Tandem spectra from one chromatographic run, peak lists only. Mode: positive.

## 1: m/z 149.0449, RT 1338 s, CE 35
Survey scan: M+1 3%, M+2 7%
(133.019 999); (131.090 20); (121.154 46); (107.099 41); (93.025 18)

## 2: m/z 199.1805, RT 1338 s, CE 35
(190.049 23); (181.113 184); (178.957 14); (163.179 18); (158.033 999)
(153.061 63); (141.038 15); (139.135 28); (129.151 14); (126.996 22)
(121.102 20); (117.139 52); (111.074 21); (100.007 253)

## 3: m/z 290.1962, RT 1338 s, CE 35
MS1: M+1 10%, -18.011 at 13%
(275.265 24); (272.962 999); (272.108 403); (266.915 131); (263.128 29)
(255.221 87); (248.906 395); (247.172 95); (246.047 30); (245.190 303)
(227.080 726); (213.222 123); (185.155 64); (183.183 15); (181.062 19)
(172.224 134); (169.003 38); (167.114 45); (154.905 19); (152.130 36)
(113.088 16); (107.127 42)

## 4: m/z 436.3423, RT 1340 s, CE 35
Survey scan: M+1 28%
(418.184 22); (401.022 14); (400.396 15); (395.126 29); (391.113 999)
(390.377 223); (373.178 22); (355.361 10); (337.261 17); (279.095 11)
(260.235 13); (149.068 15)

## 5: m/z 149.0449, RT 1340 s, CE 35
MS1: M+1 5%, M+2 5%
(133.114 999); (131.114 21); (121.141 55); (107.133 30); (105.134 15)
(93.105 14)

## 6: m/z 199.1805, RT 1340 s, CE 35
(189.871 20); (184.198 13); (181.144 238); (171.212 35); (163.064 34)
(158.101 999); (152.987 36); (143.159 16); (141.101 22); (140.147 11)
(139.044 15); (137.184 11); (126.972 20); (121.156 17); (100.123 274)
(76.971 16); (74.013 747)

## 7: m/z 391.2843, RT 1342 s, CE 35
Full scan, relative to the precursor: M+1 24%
(373.076 25); (371.961 13); (369.883 12); (354.994 14); (353.945 18)
(350.958 11); (350.150 15); (348.409 22); (347.226 49); (346.063 14)
(344.931 40); (329.062 18); (328.285 21); (326.764 28); (311.164 12)
(309.156 39); (279.866 15); (278.956 363); (261.753 11); (167.047 205)
(150.011 38); (149.112 999)

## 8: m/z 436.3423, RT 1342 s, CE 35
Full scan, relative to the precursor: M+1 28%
(418.713 22); (417.770 23); (401.038 11); (395.041 18); (391.056 999)
(390.188 111); (377.361 14); (372.814 32); (355.094 22)

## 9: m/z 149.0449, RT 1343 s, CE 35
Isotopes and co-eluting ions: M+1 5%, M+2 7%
(133.020 999); (131.115 14); (121.083 44); (107.250 23); (93.179 10)

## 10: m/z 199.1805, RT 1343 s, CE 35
(190.180 38); (184.161 14); (181.201 162); (175.951 14); (163.074 26)
(157.984 999); (153.087 33); (139.094 22); (127.073 19); (123.109 11)
(101.051 12); (100.067 300); (74.095 703)

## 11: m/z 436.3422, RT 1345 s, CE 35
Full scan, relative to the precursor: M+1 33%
(418.186 28); (394.710 11); (391.011 999); (390.318 76); (372.700 29)
(354.911 19); (279.129 16)

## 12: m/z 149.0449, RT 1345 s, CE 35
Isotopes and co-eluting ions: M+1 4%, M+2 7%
(132.993 999); (131.074 27); (121.083 63); (107.126 34); (93.048 11)

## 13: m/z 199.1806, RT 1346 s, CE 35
(183.947 26); (181.066 228); (178.059 37); (171.208 15); (163.196 32)
(157.979 999); (155.030 16); (153.009 37); (141.180 13); (139.145 25)
(126.981 30); (123.078 13); (121.111 23); (100.029 259)

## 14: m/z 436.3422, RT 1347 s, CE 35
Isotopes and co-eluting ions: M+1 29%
(417.918 49); (413.252 11); (400.030 14); (395.051 14); (391.176 999)
(372.712 18); (355.083 48); (279.039 12); (149.058 30)

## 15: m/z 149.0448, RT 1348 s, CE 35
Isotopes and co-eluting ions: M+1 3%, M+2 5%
(133.103 999); (130.937 12); (121.017 34); (107.141 16); (93.090 15)

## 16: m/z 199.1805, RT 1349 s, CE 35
(181.077 232); (170.998 11); (162.919 10); (158.042 999); (153.118 61)
(126.984 27); (125.091 13); (122.947 18); (117.155 77); (100.034 304)
(78.995 10); (74.086 859)

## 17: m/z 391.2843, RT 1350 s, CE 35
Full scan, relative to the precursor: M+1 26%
(383.861 13); (374.235 20); (371.877 14); (350.678 19); (349.877 29)
(347.084 25); (346.018 25); (344.860 45); (328.231 15); (327.102 28)
(311.229 13); (309.088 31); (279.046 358); (259.151 32); (187.104 13)
(169.162 12); (167.041 244); (150.122 43); (149.092 999)

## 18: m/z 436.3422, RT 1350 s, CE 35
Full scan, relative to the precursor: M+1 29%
(422.456 13); (419.285 11); (418.051 33); (401.023 15); (394.690 15)
(391.028 999); (390.183 57); (372.885 16)

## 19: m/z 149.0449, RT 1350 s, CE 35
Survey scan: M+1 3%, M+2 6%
(132.982 999); (131.073 23); (121.113 42); (107.096 22); (92.954 21)

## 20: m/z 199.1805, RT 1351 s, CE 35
(181.036 202); (175.939 10); (171.101 14); (163.059 16); (158.082 999)
(153.042 27); (139.136 32); (126.996 20); (117.097 41); (100.036 211)
(74.025 575); (71.955 19)

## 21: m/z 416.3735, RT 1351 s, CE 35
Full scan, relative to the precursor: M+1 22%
(399.962 91); (399.112 182); (398.048 241); (387.916 41); (384.977 113)
(380.992 60); (375.838 106); (375.008 136); (372.061 88); (371.112 999)
(370.038 156); (357.401 50); (355.236 55); (353.042 143); (338.142 93)
(322.937 57); (310.831 43); (307.216 32); (269.051 35); (244.197 71)
(221.186 65); (177.134 60)

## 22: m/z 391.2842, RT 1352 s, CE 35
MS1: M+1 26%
(379.947 15); (373.996 25); (372.913 53); (371.869 13); (355.041 15)
(353.969 16); (349.202 24); (348.311 16); (347.239 20); (345.955 32)
(344.947 37); (329.004 27); (327.969 20); (326.995 69); (309.090 20)
(279.971 45); (278.923 396); (260.875 80); (260.161 132); (166.943 200)
(150.101 30); (149.081 999)

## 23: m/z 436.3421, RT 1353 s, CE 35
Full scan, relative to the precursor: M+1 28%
(418.402 46); (407.202 12); (390.968 999); (373.267 17); (355.181 42)
(337.302 11); (279.134 11); (195.163 12)

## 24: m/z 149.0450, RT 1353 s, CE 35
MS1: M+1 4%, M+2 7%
(133.039 999); (131.135 22); (121.061 54); (93.011 11)

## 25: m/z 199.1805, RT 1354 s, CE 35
(184.114 24); (181.034 222); (179.112 17); (178.209 22); (175.901 26)
(169.021 16); (163.110 25); (157.971 999); (153.130 22); (141.113 10)
(138.965 24); (135.069 19); (127.021 30); (117.152 70); (99.986 267)
(97.054 12); (74.030 688)

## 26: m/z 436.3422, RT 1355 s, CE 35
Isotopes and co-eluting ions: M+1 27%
(418.259 16); (394.911 17); (391.007 999); (390.328 88); (373.316 13)
(355.197 21); (321.121 11); (279.201 14)

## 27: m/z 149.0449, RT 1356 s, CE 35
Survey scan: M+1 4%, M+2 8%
(133.105 999); (131.046 17); (121.096 50); (93.108 19)

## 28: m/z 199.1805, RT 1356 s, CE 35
(183.912 15); (181.125 201); (171.207 43); (166.113 13); (157.998 999)
(155.080 10); (153.143 31); (143.066 13); (140.986 26); (139.110 20)
(127.070 19); (111.106 12); (100.098 234); (74.057 660); (71.993 20)

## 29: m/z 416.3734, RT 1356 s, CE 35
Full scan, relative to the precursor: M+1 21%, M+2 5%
(406.358 37); (400.119 183); (399.242 57); (398.478 237); (397.421 187)
(392.976 51); (392.318 35); (381.033 117); (380.125 34); (375.870 62)
(374.733 169); (371.227 999); (356.788 80); (353.067 236); (341.336 47)
(335.205 47); (295.276 85); (289.834 44); (287.192 100); (252.834 50)
(228.108 39); (149.099 86)

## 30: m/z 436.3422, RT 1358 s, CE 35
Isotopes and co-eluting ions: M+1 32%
(428.086 16); (419.251 10); (418.355 13); (417.449 11); (408.661 18)
(400.121 15); (394.845 10); (391.171 999); (375.891 15); (372.922 36)
(355.879 12); (355.097 16); (260.273 13); (149.078 23)

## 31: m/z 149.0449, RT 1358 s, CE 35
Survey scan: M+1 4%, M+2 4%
(133.030 999); (131.063 17); (121.118 45); (93.079 15)

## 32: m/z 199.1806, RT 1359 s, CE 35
(184.001 28); (181.180 207); (179.140 12); (178.199 23); (171.133 11)
(163.146 25); (158.060 999); (153.061 33); (139.180 24); (127.064 24)
(123.161 15); (117.114 49); (99.968 238); (74.061 739); (72.018 29)

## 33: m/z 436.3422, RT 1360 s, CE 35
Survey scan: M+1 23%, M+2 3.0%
(418.911 14); (417.766 18); (390.983 999); (373.161 11); (355.098 10)

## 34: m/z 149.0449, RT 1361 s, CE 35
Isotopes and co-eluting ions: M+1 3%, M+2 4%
(133.025 999); (131.069 22); (121.079 33); (107.139 24)

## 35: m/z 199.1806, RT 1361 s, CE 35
(190.017 17); (184.033 13); (181.176 199); (178.082 15); (171.041 11)
(163.145 33); (157.968 999); (154.880 24); (153.148 10); (141.013 20)
(139.144 28); (126.959 25); (121.160 15); (111.117 13); (100.135 257)
(74.059 648)

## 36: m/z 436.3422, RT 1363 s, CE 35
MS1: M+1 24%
(400.391 11); (390.979 999); (372.963 17); (372.190 10); (362.302 10)
(355.028 11); (337.030 12); (149.040 11)

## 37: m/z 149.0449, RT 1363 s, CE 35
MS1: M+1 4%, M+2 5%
(133.062 999); (131.010 25); (121.153 47); (107.051 32)

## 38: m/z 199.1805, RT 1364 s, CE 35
(190.218 13); (186.933 16); (184.150 16); (181.122 139); (157.974 999)
(153.123 34); (141.058 20); (139.025 18); (127.074 35); (123.148 27)
(117.135 56); (101.101 11); (100.107 215); (97.030 10); (74.054 623)

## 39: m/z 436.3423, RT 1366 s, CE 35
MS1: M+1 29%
(427.174 18); (417.956 32); (400.179 13); (394.960 16); (391.036 999)
(390.408 115); (372.966 28); (355.219 15); (258.865 13); (223.207 11)
(149.165 14)

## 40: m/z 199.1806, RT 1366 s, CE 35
(189.795 23); (184.177 14); (181.168 176); (175.995 19); (171.214 11)
(163.164 30); (158.876 13); (157.963 999); (155.198 21); (153.044 43)
(143.157 15); (138.964 20); (126.987 13); (123.141 23); (121.116 24)
(116.998 55); (100.093 271); (74.097 760); (72.079 29)

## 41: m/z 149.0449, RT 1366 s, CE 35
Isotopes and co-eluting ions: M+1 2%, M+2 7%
(132.994 999); (131.103 32); (121.152 51); (107.091 37)

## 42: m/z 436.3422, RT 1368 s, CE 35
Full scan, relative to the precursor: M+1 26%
(417.941 41); (390.982 999); (389.218 11); (372.962 33); (149.079 21)

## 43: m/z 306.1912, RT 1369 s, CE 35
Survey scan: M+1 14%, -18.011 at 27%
(297.210 118); (291.237 42); (289.026 292); (288.205 551); (286.933 48)
(283.050 615); (277.990 104); (270.809 59); (265.193 999); (261.192 113)
(259.967 51); (259.323 85); (258.229 43); (250.193 84); (246.261 39)
(242.759 626); (232.013 134); (219.184 55); (171.008 70); (149.022 35)
(125.020 70); (115.127 50)

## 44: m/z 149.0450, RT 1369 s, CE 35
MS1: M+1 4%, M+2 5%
(133.078 999); (131.000 25); (121.122 64); (93.032 20)

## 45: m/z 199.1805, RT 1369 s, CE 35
(190.053 38); (183.999 18); (181.188 217); (178.141 16); (157.999 999)
(155.090 18); (153.054 24); (141.156 16); (127.171 18); (121.089 13)
(100.053 237); (97.089 16); (72.107 16)

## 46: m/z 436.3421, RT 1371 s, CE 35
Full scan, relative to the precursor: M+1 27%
(419.306 24); (418.037 41); (391.061 999); (389.682 24); (372.887 41)
(372.194 14); (355.133 16)

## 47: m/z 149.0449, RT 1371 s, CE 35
(132.996 999); (131.110 37); (121.068 46); (107.081 39); (93.109 23)

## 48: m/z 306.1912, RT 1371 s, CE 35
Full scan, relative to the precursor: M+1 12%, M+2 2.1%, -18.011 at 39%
(288.987 502); (288.036 551); (282.930 325); (277.786 83); (275.794 54)
(271.051 163); (265.838 108); (265.067 999); (264.006 119); (261.061 130)
(260.285 251); (246.173 62); (242.869 406); (234.029 83); (232.153 50)
(209.950 92); (187.043 97); (166.140 58); (165.146 63); (143.001 65)
(125.135 143); (97.096 142)

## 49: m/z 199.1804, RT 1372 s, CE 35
(183.907 14); (181.166 160); (176.033 12); (171.082 21); (163.040 57)
(158.066 999); (154.855 14); (153.133 27); (139.119 20); (126.925 18)
(121.131 25); (117.135 67); (101.108 13); (100.020 257); (71.993 32)

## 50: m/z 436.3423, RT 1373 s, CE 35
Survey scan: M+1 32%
(417.871 20); (394.920 14); (391.027 999); (372.992 36); (355.053 11)
(260.201 13); (169.090 10); (149.011 17)

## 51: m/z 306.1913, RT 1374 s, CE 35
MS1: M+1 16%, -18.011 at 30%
(296.774 112); (290.191 48); (289.045 297); (288.156 877); (282.970 336)
(282.341 55); (277.012 38); (276.193 212); (270.114 58); (264.958 999)
(262.196 154); (260.923 317); (260.282 140); (257.066 66); (247.297 38)
(243.303 176); (215.245 41); (204.036 47); (198.127 174); (165.200 150)
(149.108 48); (143.121 247)

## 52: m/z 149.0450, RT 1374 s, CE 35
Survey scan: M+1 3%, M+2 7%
(140.143 11); (133.043 999); (130.966 28); (121.120 51); (107.144 36)
(93.071 14)

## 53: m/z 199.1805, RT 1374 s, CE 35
(184.085 20); (181.111 211); (178.177 20); (171.120 32); (157.985 999)
(152.977 40); (139.156 27); (137.173 11); (126.945 31); (121.035 23)
(117.142 55); (100.083 280); (74.039 784)

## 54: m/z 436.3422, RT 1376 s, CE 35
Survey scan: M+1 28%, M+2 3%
(418.134 56); (416.258 19); (400.041 10); (390.951 999); (372.983 18)
(355.211 28); (347.251 11); (149.191 16)

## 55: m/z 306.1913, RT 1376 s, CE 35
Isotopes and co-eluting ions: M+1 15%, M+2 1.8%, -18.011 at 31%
(291.364 47); (289.270 93); (288.293 497); (282.931 264); (276.875 45)
(276.000 28); (271.164 51); (270.089 87); (266.062 24); (265.058 999)
(262.248 50); (261.005 126); (259.900 70); (248.019 38); (232.004 70)
(225.246 68); (207.229 96); (176.136 27); (168.914 47); (165.067 32)
(123.135 34); (115.043 56)

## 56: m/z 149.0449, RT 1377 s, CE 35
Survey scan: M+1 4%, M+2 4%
(133.051 999); (131.040 17); (127.977 11); (121.097 57); (107.048 20)

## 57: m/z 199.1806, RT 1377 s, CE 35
(189.999 40); (184.040 16); (181.086 193); (171.188 16); (162.838 10)
(157.966 999); (155.066 12); (153.006 46); (141.085 10); (127.061 20)
(123.066 13); (121.035 17); (100.990 28); (100.097 244)

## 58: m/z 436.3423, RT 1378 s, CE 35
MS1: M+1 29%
(418.158 25); (413.764 10); (412.934 12); (394.711 28); (391.005 999)
(390.311 128); (372.755 21); (301.166 13)

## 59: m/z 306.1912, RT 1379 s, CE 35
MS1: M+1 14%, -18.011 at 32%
(291.235 60); (290.066 45); (288.958 203); (287.958 716); (283.349 90)
(278.281 89); (265.017 999); (262.861 104); (262.213 122); (261.081 263)
(260.290 237); (251.128 79); (243.198 388); (219.065 184); (187.118 123)
(185.139 61); (165.008 96); (143.155 58); (134.956 58); (125.121 116)
(114.976 154); (97.133 214)

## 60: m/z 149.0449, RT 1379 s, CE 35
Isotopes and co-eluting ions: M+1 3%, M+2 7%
(133.037 999); (131.141 30); (121.030 44); (107.025 24); (93.048 21)

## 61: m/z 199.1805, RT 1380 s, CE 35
(189.977 15); (183.852 10); (181.082 141); (178.845 24); (171.189 12)
(163.074 22); (158.073 999); (156.939 39); (152.999 29); (139.152 18)
(127.140 14); (121.159 12); (117.025 44); (111.131 12); (99.977 238)
(74.066 729)

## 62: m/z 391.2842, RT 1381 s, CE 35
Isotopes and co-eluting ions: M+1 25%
(374.142 11); (372.815 42); (368.067 11); (350.962 16); (349.974 26)
(349.338 27); (347.066 47); (346.004 32); (345.067 36); (329.243 18)
(327.953 22); (327.008 65); (309.163 46); (279.976 32); (278.922 418)
(168.181 13); (166.990 231); (150.097 42); (149.012 999); (113.014 11)

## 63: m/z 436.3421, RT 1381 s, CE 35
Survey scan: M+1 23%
(419.040 10); (417.873 10); (394.835 11); (390.926 999); (373.006 21)
(355.104 32)

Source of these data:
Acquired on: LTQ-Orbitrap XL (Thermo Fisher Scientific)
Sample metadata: a blank or control run
Dataset: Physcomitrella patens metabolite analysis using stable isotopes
